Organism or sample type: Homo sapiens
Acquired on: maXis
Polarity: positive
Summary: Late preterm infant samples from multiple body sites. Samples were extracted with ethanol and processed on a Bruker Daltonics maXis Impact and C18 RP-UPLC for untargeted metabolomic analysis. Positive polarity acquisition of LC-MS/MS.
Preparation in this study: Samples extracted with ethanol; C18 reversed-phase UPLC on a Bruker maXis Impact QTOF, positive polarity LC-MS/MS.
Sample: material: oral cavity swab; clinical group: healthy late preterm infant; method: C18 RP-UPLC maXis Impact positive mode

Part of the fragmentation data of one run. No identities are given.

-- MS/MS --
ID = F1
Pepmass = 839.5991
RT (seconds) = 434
# m/e	rel_int
89.0637	5
133.0905	13
177.1171	5
835.6467	5
836.6481	7
837.5825	6
839.5991	999

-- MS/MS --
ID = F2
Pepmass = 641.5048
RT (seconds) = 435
# m/e	rel_int
71.0902	55
85.1044	184
87.0484	50
89.0634	696
90.0657	32
99.1215	39
111.1201	54
113.1365	78
117.0949	86
127.1525	55
131.0746	51
133.0903	999
134.0939	73
175.1017	59
177.1177	448
178.1214	53
221.1467	110
265.1723	30
315.2984	44
340.2279	31
362.2436	32
428.2928	36
459.2998	39
472.3115	34
592.4027	28
639.4250	220
639.9012	30
641.4957	40

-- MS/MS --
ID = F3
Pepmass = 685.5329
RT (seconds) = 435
# m/e	rel_int
71.0897	54
85.1044	91
87.0480	67
89.0634	568
97.1060	24
99.1207	69
111.1211	41
113.1357	65
117.0945	67
127.1523	50
131.0734	50
133.0903	999
134.0942	71
175.1004	56
177.1179	421
178.1224	34
221.1449	128
265.1731	29
271.2710	35
315.2994	45
384.2616	57
472.3165	26
503.3192	37
636.4325	28
682.4658	34
683.4514	123
683.9435	28
685.5303	41

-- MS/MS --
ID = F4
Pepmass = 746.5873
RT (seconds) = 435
# m/e	rel_int
71.0883	38
85.1049	67
87.0470	32
89.0629	446
99.1202	53
111.1195	38
113.1361	98
117.0945	108
127.1514	68
131.0739	54
133.0904	999
134.0943	88
161.1230	43
175.1017	66
177.1183	579
178.1210	61
183.2166	51
221.1458	160
227.2437	54
265.1746	66
271.2727	63
309.1997	54
315.2999	97
353.2275	39
547.3520	61
729.5601	328
730.5664	108
746.5871	738

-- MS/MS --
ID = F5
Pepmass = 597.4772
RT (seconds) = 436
# m/e	rel_int
71.0892	54
85.1051	134
87.0480	56
89.0632	614
99.1202	41
111.1202	50
113.1358	39
117.0950	48
125.1371	35
127.1518	58
131.0759	41
133.0902	999
134.0944	107
149.0641	56
163.0799	41
166.0967	36
177.1180	458
178.1204	33
183.2173	35
221.1454	74
233.0861	86
271.2719	39
318.2145	33
371.2422	48
381.1087	66
415.2680	66
428.2814	43
595.4006	219

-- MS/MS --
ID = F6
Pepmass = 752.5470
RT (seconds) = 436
# m/e	rel_int
751.5436	999
752.5474	395

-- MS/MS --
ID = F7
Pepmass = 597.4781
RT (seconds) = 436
# m/e	rel_int
71.0897	110
85.1046	186
87.0488	50
89.0637	682
90.0661	53
97.1042	31
99.1201	53
107.0746	30
111.1209	43
113.1357	55
117.0954	47
127.1529	36
131.0740	45
133.0903	999
134.0935	65
175.1023	46
177.1180	384
178.1199	37
221.1452	86
283.1843	31
315.3026	32
340.2343	30
362.2466	36
362.7488	29
371.2374	34
415.2645	50
553.4493	41
595.3964	114

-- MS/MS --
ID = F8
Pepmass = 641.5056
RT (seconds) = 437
# m/e	rel_int
71.0879	38
85.1050	142
87.0481	59
89.0630	519
90.0673	47
97.1057	33
99.1209	47
111.1202	55
113.1369	57
117.0940	72
127.1524	45
131.0764	37
133.0903	999
134.0942	74
177.1181	454
178.1216	33
183.2174	34
221.1457	66
227.2430	39
271.2714	36
315.3000	39
340.2330	37
362.2438	59
384.2628	32
406.2718	37
459.2943	52
639.4286	86
641.5093	33

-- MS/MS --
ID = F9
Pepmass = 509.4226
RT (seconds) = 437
# m/e	rel_int
71.0893	102
73.0677	34
85.1043	175
89.0634	782
90.0643	32
97.1067	35
99.1199	58
111.1227	63
113.1376	67
117.0955	59
125.1355	35
127.1536	56
133.0902	999
134.0955	82
177.1187	419
195.1288	31
221.1453	66
239.1570	76
274.1898	57
283.1850	82
289.1630	41
296.2015	47
327.2115	140
333.2031	67
340.2313	56
340.7330	39
377.2267	37
507.3454	314

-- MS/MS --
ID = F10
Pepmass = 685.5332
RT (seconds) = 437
# m/e	rel_int
71.0891	70
85.1038	132
87.0483	64
89.0633	706
99.1211	81
107.0747	38
111.1197	49
113.1372	66
117.0945	86
127.1523	65
131.0741	60
133.0906	999
134.0941	55
161.1235	32
175.1025	52
177.1175	570
178.1210	38
183.2167	52
221.1468	100
227.2457	33
271.2732	52
315.2982	43
362.2429	34
384.2591	43
503.3222	41
636.4273	34
651.3961	35
683.4471	51

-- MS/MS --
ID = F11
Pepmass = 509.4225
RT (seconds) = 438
# m/e	rel_int
69.0739	47
71.0888	113
83.0890	34
85.1048	187
87.0484	79
89.0636	999
90.0666	44
111.1204	60
113.1366	37
117.0956	59
127.1529	61
133.0904	852
134.0930	61
177.1181	404
178.1198	42
195.1279	41
239.1572	47
274.1894	53
283.1855	68
289.1721	57
296.2045	50
327.2105	108
333.1982	122
340.2309	67
375.2135	39
377.2277	42
465.3989	55
507.3458	183

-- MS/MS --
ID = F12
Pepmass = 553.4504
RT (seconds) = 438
# m/e	rel_int
71.0900	58
85.1041	205
87.0476	68
89.0632	711
90.0663	34
99.1213	42
107.0751	41
111.1219	43
113.1376	41
117.0953	44
127.1512	45
133.0908	999
134.0945	95
144.0825	33
177.1179	359
178.1218	41
221.1453	61
227.2464	34
271.2723	32
283.1837	59
318.2159	45
327.2158	48
333.1990	39
340.2307	50
362.2453	34
371.2411	86
384.2586	34
551.3729	89

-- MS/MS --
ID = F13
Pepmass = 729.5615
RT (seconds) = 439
# m/e	rel_int
71.0888	51
85.1048	139
87.0484	68
89.0634	688
99.1208	47
111.1204	66
113.1362	88
117.0954	136
127.1525	77
131.0749	52
133.0905	999
134.0940	68
161.1230	57
175.1028	55
177.1183	530
178.1212	43
183.2161	134
184.0788	40
221.1460	122
227.2450	73
265.1748	48
271.2729	71
315.2997	81
406.2757	42
547.3526	37
695.4296	52
727.4720	48
729.5596	66

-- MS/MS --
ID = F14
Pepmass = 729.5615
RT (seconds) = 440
# m/e	rel_int
71.0896	68
85.1045	122
87.0474	61
89.0634	623
90.0672	34
97.1051	45
99.1205	50
113.1361	77
117.0957	93
127.1530	80
131.0752	51
133.0904	999
134.0937	60
161.1219	40
175.1026	41
177.1182	460
183.2165	74
221.1448	113
265.1756	32
271.2738	38
315.2996	65
362.2461	34
384.2608	47
406.2725	33
547.3527	41
680.4619	38
695.4224	49
729.5658	33

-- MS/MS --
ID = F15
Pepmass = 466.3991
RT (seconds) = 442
# m/e	rel_int
69.0737	41
71.0889	141
83.0896	29
85.1041	204
89.0633	953
107.0748	44
111.1215	29
117.0954	54
127.1533	66
133.0908	999
134.0935	52
151.1006	29
177.1185	356
195.1277	52
221.1456	48
239.1581	67
240.1567	31
283.1855	164
289.1729	100
296.2020	62
318.2192	48
333.1984	129
377.2262	81
385.2634	29
413.3007	34
419.2380	43
437.2607	33
463.3304	40

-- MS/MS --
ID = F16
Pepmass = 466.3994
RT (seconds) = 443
# m/e	rel_int
71.0890	172
85.1049	266
87.0479	50
89.0639	999
90.0674	52
97.1049	43
99.1182	38
111.1220	55
113.1360	65
127.1526	34
133.0903	991
134.0939	99
141.1695	33
151.0995	40
177.1183	395
178.1208	43
183.2170	47
195.1275	40
221.1447	36
227.2462	35
239.1529	70
283.1860	121
289.1670	67
296.2042	50
318.2203	40
333.1991	99
371.2529	41
431.2617	34

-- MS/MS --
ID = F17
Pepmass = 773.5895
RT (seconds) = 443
# m/e	rel_int
85.1049	80
87.0480	75
89.0634	541
90.0664	32
99.1206	62
111.1216	32
113.1360	92
117.0944	84
127.1520	77
131.0745	52
133.0906	999
134.0941	66
141.1680	50
161.1238	37
175.1020	77
177.1182	504
178.1195	50
183.2171	158
221.1454	121
227.2439	65
265.1742	58
271.2725	81
315.2995	57
406.2730	66
428.2862	47
591.3776	39
739.4565	56
773.5887	49

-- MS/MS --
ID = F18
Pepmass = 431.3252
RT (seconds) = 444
# m/e	rel_int
89.0630	52
133.0898	49
207.0604	34
233.0766	23
251.0879	90
274.1885	23
277.1061	48
321.1350	22
406.2733	27
428.2863	264
428.7880	320
429.3329	999
429.7902	21

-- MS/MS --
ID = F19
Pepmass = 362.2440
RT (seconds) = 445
# m/e	rel_int
105.0373	23
161.0708	58
163.0324	61
163.0805	27
181.0444	46
183.0839	64
189.0501	45
205.0990	49
207.0613	155
225.0720	46
227.1121	45
233.0770	119
249.1248	64
251.0880	279
252.0906	30
252.1769	21
271.1396	38
274.1887	24
275.2007	18
277.1053	172
303.1207	31
318.2125	42
321.1316	72
340.2304	157
340.7319	62
345.2395	20
347.1468	20
362.2444	999

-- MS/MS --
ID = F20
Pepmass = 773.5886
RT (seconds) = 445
# m/e	rel_int
71.0890	61
85.1051	80
87.0472	69
89.0633	623
99.1208	71
113.1359	67
117.0948	115
127.1517	55
131.0748	63
133.0903	999
134.0941	85
141.1691	52
175.1011	64
177.1179	545
183.2166	239
184.2183	38
221.1449	119
227.2434	69
271.2732	80
315.3019	75
406.2747	46
428.2894	65
428.7887	44
591.3825	39
707.5191	54
739.4586	83
770.5327	38
773.5907	57

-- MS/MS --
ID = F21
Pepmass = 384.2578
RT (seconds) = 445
# m/e	rel_int
161.0702	67
163.0328	27
174.0776	19
181.0419	27
183.0840	39
189.0487	33
196.0917	26
207.0616	135
218.1064	18
225.0716	31
227.1123	39
230.1597	30
233.0778	86
249.1248	31
251.0892	190
271.1380	22
274.1873	17
277.1041	148
293.1523	54
295.1179	17
296.2054	21
303.1228	20
321.1327	57
340.2296	27
362.2430	122
362.7484	58
365.1606	36
384.2583	999

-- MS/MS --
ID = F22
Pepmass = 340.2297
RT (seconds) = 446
# m/e	rel_int
105.0376	193
161.0709	129
163.0325	68
163.0809	157
181.0437	42
183.0838	68
189.0488	61
205.0979	75
207.0606	225
225.0712	54
227.1119	77
233.0763	185
249.1256	82
251.0875	302
252.0919	30
252.1761	21
275.1964	29
277.1042	234
278.1099	28
295.1179	26
296.2049	43
298.2826	34
303.1192	33
318.2175	139
318.7206	51
319.2207	27
321.1335	81
340.2305	999

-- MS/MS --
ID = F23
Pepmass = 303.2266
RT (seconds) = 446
# m/e	rel_int
71.0164	247
89.0271	999
90.0308	32
99.0108	57
105.0361	41
117.0207	37
145.0627	33
145.0902	164
207.0253	29
248.0462	35
249.0514	29
293.0754	44

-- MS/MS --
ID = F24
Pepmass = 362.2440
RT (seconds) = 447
# m/e	rel_int
89.0261	24
139.0575	20
145.0229	21
161.0720	70
163.0334	58
163.0810	32
174.0784	21
181.0445	44
183.0851	61
189.0512	51
205.0955	26
207.0606	175
225.0722	29
227.1108	49
233.0771	152
249.1296	33
251.0880	243
252.1773	21
271.1401	55
277.1045	164
303.1219	29
318.2184	29
321.1322	72
340.2320	124
340.7358	26
341.2336	18
347.1502	19
362.2451	999

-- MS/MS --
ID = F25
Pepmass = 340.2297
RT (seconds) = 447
# m/e	rel_int
105.0372	297
119.0054	30
145.0239	36
161.0703	92
163.0336	90
163.0805	257
181.0449	91
183.0849	75
189.0500	74
205.0987	58
207.0604	213
225.0730	55
227.1123	103
233.0770	168
249.1266	58
251.0880	328
275.1983	37
277.1055	236
280.2726	76
295.1159	31
298.2843	104
299.2853	34
303.1190	33
318.2169	174
318.7210	51
319.2225	29
321.1316	103
340.2305	999

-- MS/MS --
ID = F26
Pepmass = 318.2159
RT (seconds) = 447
# m/e	rel_int
89.0268	66
105.0378	80
106.0384	44
119.0075	35
137.0181	42
139.0554	36
145.0226	64
149.0641	215
150.0683	173
161.0698	158
163.0326	131
181.0442	161
183.0840	123
189.0498	102
205.0978	102
207.0603	307
225.0715	106
227.1106	114
233.0766	266
251.0888	469
252.0931	39
274.1885	31
275.1940	30
277.1050	250
295.1125	34
296.2043	144
296.7036	48
318.2167	999

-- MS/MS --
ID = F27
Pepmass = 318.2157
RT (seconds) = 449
# m/e	rel_int
89.0276	27
105.0370	135
106.0417	71
119.0057	32
139.0555	42
145.0212	41
149.0646	290
150.0678	155
161.0714	230
163.0322	174
181.0457	107
183.0851	119
189.0493	109
205.0985	133
207.0604	315
225.0711	72
227.1124	100
233.0775	211
251.0894	426
252.0899	25
274.1880	23
277.1061	199
278.1072	24
295.1194	26
296.2019	85
296.7021	28
301.2167	35
318.2171	999

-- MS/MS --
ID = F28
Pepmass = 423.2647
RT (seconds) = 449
# m/e	rel_int
134.9885	123
152.9997	478
162.9844	368
180.9954	999
181.9991	44
199.0066	161
237.0599	43

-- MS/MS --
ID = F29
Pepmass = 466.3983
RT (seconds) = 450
# m/e	rel_int
71.0891	115
85.1047	216
87.0474	51
89.0634	999
90.0673	42
97.1056	53
107.0741	45
113.1362	45
117.0951	43
133.0905	786
134.0933	82
151.0999	37
152.9988	56
161.0709	92
162.9850	100
177.1179	289
178.1199	45
180.9952	528
183.2155	61
195.1270	75
199.0063	91
237.0600	74
239.1560	72
252.1759	298
283.1858	137
296.2025	51
311.1356	34
333.1979	47

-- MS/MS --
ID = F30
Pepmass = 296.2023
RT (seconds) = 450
# m/e	rel_int
93.0695	32
100.9938	57
113.0396	38
119.0060	80
126.0484	40
133.1054	66
139.0576	126
145.0227	66
148.0621	75
161.0714	245
163.0329	269
181.0444	200
183.0839	290
189.0480	158
205.0971	298
207.0612	558
208.0638	66
225.0723	95
231.0574	32
233.0776	323
251.0874	582
252.0907	35
252.1750	38
274.1898	93
275.1968	59
277.1052	328
278.1107	56
296.2023	999

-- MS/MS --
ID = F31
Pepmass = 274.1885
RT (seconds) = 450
# m/e	rel_int
100.9946	153
119.0052	127
136.9938	90
137.0164	133
139.0578	251
145.0213	328
148.0641	93
161.0701	853
163.0327	519
174.9529	105
181.0429	439
182.0760	105
183.0842	666
189.0502	344
192.9648	240
207.0609	975
210.9755	379
225.0708	220
226.9713	121
228.9871	592
233.0775	446
234.0804	82
251.0882	999
252.0902	82
252.1755	127
257.0525	128
267.0413	105
274.1890	792

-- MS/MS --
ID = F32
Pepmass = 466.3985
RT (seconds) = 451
# m/e	rel_int
71.0899	147
83.0894	33
85.1048	217
86.1098	31
87.0473	27
89.0632	999
90.0655	43
97.1039	50
99.1217	46
107.0714	23
111.1210	31
113.1366	46
133.0901	769
134.0941	59
151.1022	33
153.0004	29
161.0712	65
162.9834	44
177.1179	235
178.1203	37
180.9955	215
195.1295	48
239.1568	71
252.1740	146
283.1840	122
284.1897	24
296.2048	26
431.2586	29

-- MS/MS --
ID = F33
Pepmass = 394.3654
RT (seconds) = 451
# m/e	rel_int
69.0727	61
71.0899	179
85.1059	284
89.0640	718
107.0740	120
109.1048	97
133.0904	999
134.0916	57
145.1075	73
147.0432	134
151.1008	340
159.1236	63
173.1375	59
177.1162	251
183.2163	73
195.1296	825
196.1334	68
207.0571	57
230.1609	218
249.0483	76
251.0891	93
252.1775	64
277.0976	68
377.3363	171
391.7729	85

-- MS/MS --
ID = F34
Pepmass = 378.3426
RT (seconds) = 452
# m/e	rel_int
71.0891	237
85.1040	244
89.0630	999
90.0672	95
97.1055	42
107.0737	81
111.1218	54
133.0900	813
134.0943	62
151.1011	185
177.1179	150
195.1298	447
230.1651	54
355.2314	40

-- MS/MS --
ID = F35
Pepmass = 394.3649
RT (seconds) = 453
# m/e	rel_int
71.0876	177
85.1048	313
89.0631	999
90.0659	85
95.0885	55
99.1218	66
107.0737	63
127.1486	52
133.0903	717
134.0944	64
151.1009	221
157.1079	63
177.1185	127
178.1284	56
195.1286	685
196.1317	50
217.1516	51
230.1630	95
251.0856	74
277.1013	109
293.0737	69
377.3348	182
391.7709	48

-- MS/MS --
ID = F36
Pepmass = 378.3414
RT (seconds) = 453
# m/e	rel_int
71.0888	185
85.1041	289
89.0633	999
99.1191	48
107.0749	72
127.1515	43
133.0904	605
134.0920	64
149.0650	41
151.1014	124
177.1161	96
195.1277	457
196.1321	53
217.0930	48

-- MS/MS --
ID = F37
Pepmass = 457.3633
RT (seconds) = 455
# m/e	rel_int
135.1206	8
145.1049	6
175.1160	8
189.1688	25
207.1804	46
208.1879	7
215.1470	6
229.1642	32
230.1688	9
231.1786	7
233.1608	35
243.1824	8
247.1765	15
283.2130	5
389.2706	6
399.3214	22
437.3575	27
438.3576	9
454.3071	5
455.3616	44
457.3631	999

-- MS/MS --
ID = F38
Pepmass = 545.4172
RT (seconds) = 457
# m/e	rel_int
337.1163	22
487.3733	14
503.3415	11
543.4020	27
545.4182	999

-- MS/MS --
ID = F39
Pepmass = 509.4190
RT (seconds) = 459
# m/e	rel_int
71.0894	118
85.1048	177
89.0628	999
90.0659	83
105.0347	90
105.0738	109
119.0526	58
133.0899	775
149.0650	157
177.1181	244
178.1212	75
183.2179	106
207.0570	48
233.0726	61
239.1642	48
249.1188	64
267.0593	47
271.2730	48
283.1815	58
296.2036	89
327.2127	89
390.2706	51
447.3106	54
460.3186	60
505.3496	53
507.3277	82
507.3650	66

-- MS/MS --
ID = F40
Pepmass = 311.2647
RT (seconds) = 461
# m/e	rel_int
95.0910	43
105.0373	604
121.1064	53
149.0635	999
149.1373	53
181.1263	42
311.2624	251

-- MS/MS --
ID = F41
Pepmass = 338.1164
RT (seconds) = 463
# m/e	rel_int
105.0360	149
163.0324	225
197.0152	136
207.0587	248
251.0840	126
277.1043	202
338.1167	999

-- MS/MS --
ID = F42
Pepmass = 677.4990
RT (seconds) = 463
# m/e	rel_int
133.0893	13
337.1140	249
338.1172	43
365.1454	490
366.1496	89
367.1535	10
675.4324	11
675.4779	14
677.4995	999

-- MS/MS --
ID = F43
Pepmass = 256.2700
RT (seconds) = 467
# m/e	rel_int
83.0881	20
88.0789	105
97.0684	15
97.1042	15
102.0942	69
116.1105	41
144.1427	18
158.1585	20
256.2704	999

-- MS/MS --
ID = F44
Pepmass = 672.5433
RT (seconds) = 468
# m/e	rel_int
71.0894	78
85.1034	175
89.0622	551
97.1059	50
99.1207	55
113.1352	101
117.0959	101
127.1505	101
133.0891	999
134.0902	82
161.1207	75
177.1167	495
189.1183	51
197.2322	166
198.2396	50
221.1436	54
265.1718	50
283.1822	57
285.2887	69
329.3087	77
337.1169	57
355.2879	159
459.2922	186
631.4081	61
655.5131	198
656.5255	127
669.4330	61
672.5447	282

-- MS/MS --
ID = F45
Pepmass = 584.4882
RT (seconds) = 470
# m/e	rel_int
71.0890	57
85.1039	163
89.0627	763
125.0991	78
133.0897	999
134.0931	62
141.1686	62
177.1163	456
178.1200	55
197.2310	210
198.2298	53
221.1437	98
267.1578	93
270.3220	299
283.1781	56
285.2861	80
327.2091	83
329.3119	62
337.1156	126
371.2372	231
372.2405	63
483.3828	66
523.2988	75
567.4631	243
568.4663	67
581.3715	57
582.3969	68
584.4871	67

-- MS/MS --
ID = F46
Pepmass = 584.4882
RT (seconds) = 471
# m/e	rel_int
71.0898	109
85.1045	158
89.0628	538
90.0643	109
99.1199	88
113.1364	81
117.0940	86
127.1509	64
131.0771	58
133.0896	999
134.0933	101
177.1181	481
197.2326	76
221.1465	150
241.2554	62
267.1650	218
270.3216	248
283.1858	54
285.2824	64
327.2089	58
329.3100	64
337.1159	74
371.2377	241
372.2412	54
483.3782	67
567.4606	295
582.3971	57
584.4872	136

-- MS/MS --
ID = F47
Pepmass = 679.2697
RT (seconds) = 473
# m/e	rel_int
337.1122	522
338.1161	105
365.1444	999
366.1488	216
367.1515	28
677.4984	777

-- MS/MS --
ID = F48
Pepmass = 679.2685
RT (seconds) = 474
# m/e	rel_int
337.1126	414
338.1142	89
365.1448	999
366.1489	229
367.1512	34
677.4988	778

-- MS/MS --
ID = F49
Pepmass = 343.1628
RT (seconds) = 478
# m/e	rel_int
105.0363	999
106.0398	40
163.0793	935
164.0813	110
197.0209	37
285.0646	26

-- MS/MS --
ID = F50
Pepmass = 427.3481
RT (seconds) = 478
# m/e	rel_int
159.1207	30
175.1114	40
187.1155	33
215.0287	31
239.1843	40
243.1826	36
265.2575	31
273.2293	81
311.2990	49
381.3242	241
382.3260	81
383.3374	56
411.3786	37
427.3480	999

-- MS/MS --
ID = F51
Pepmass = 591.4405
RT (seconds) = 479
# m/e	rel_int
411.3724	999
412.3755	349
413.3743	40
429.3853	27
589.4443	519
